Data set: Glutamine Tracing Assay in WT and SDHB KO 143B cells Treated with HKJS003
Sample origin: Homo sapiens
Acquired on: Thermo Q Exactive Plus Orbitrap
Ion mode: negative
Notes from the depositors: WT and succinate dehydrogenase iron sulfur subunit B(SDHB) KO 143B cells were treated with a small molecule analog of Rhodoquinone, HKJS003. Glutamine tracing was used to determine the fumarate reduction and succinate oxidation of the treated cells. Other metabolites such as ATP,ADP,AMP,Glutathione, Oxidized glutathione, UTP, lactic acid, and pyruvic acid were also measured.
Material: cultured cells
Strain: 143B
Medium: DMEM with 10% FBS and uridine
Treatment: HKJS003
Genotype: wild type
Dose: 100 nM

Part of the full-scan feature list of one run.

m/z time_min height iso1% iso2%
200.094 8.06 3.0e5 - -
188.057 8.06 2.9e5 - -
178.061 8.06 2.7e5 - -
196.062 8.06 2.6e5 - -
174.078 8.06 2.6e5 - -
158.071 8.06 2.5e5 - -
147.030 8.06 2.4e5 - -
155.035 8.06 2.3e5 - -
199.062 8.06 2.3e5 - -
211.073 8.06 2.3e5 - -
225.061 8.06 2.3e5 - -
203.093 8.06 2.2e5 - -
319.091 8.06 2.2e5 - -
191.093 8.06 2.1e5 - -
169.051 8.06 2.1e5 - -
165.077 8.06 2.0e5 - -
176.082 8.06 2.0e5 - -
135.019 8.06 2.0e5 - -
142.040 8.06 1.9e5 - -
213.078 8.06 1.7e5 - -
203.057 8.06 1.7e5 - -
135.067 8.06 1.6e5 - -
149.035 8.06 1.5e5 - -
115.029 8.06 1.4e5 - -
230.019 8.06 1.4e5 - -
188.093 8.06 1.4e5 - -
144.019 8.06 1.4e5 - -
162.030 8.06 1.3e5 - -
160.070 8.06 1.0e5 - -
155.058 8.06 1.0e5 - -
228.990 8.06 1.0e5 - -
187.073 8.06 1.0e5 - -
114.027 8.06 9.6e4 - -
317.112 8.06 9.6e4 - -
549.175 8.06 9.4e4 - -
74.992 8.06 9.2e4 - -
206.068 8.06 8.4e4 - -
227.992 8.06 7.9e4 - -
294.111 8.06 7.6e4 - -
229.073 8.06 7.6e4 - -
199.098 8.06 7.0e4 - -
169.086 8.06 6.3e4 - -
644.269 8.06 1.6e5 22 -
513.199 8.06 1.3e5 16 -
442.125 8.06 9.5e4 - -
693.263 8.06 8.3e4 34 -
575.199 8.06 7.6e4 17 -
418.149 8.06 6.7e4 - -
417.189 8.06 6.4e4 - -
152.995 8.08 4.1e5 - -
316.117 8.08 3.8e5 - -
125.000 8.08 2.5e5 - -
181.026 8.08 2.3e5 - -
305.124 8.08 2.1e5 - -
117.055 8.08 1.4e5 - -
428.215 8.08 1.4e5 22 15
346.127 8.08 1.4e5 - -
167.011 8.08 1.3e5 - -
300.086 8.08 1.0e5 - -
227.069 8.08 9.5e4 - -
241.072 8.08 7.0e4 - -
295.043 8.08 6.6e4 - -
89.042 8.11 2.6e5 - -
180.059 8.11 1.4e5 - -
262.084 8.11 7.0e4 - -
365.052 8.11 6.4e4 - -
333.140 8.13 4.5e5 32 -
282.066 8.13 1.8e5 - -
666.279 8.13 1.8e5 19 -
83.013 8.13 1.6e5 - -
288.076 8.13 1.0e5 - -
227.052 8.13 8.8e4 - -
172.142 8.13 7.6e4 - -
311.110 8.13 7.4e4 - -
232.102 8.13 6.6e4 - -
346.068 8.13 6.5e4 - -
427.127 8.14 2.0e5 - -
194.083 8.15 3.0e5 - -
408.172 8.15 1.2e5 - -
347.053 8.15 1.0e5 - -
403.195 8.15 7.4e4 21 -
638.214 8.16 1.1e5 - -
313.122 8.16 7.5e4 - -
304.071 8.18 2.9e5 - -
325.126 8.18 2.8e5 - -
152.097 8.18 2.2e5 - -
331.132 8.18 2.0e5 - -
402.165 8.18 1.2e5 - -
137.986 8.18 9.5e4 - -
506.125 8.18 8.0e4 - -
130.094 8.18 7.8e4 - -
502.176 8.18 2.8e5 18 -
555.155 8.18 1.1e5 - -
241.012 8.18 9.0e4 - -
152.011 8.20 4.8e5 - -
383.100 8.20 4.0e5 16 -
209.094 8.20 1.8e5 - -
191.019 8.20 1.3e5 - -
382.048 8.20 1.3e5 - -
245.079 8.20 1.1e5 - -
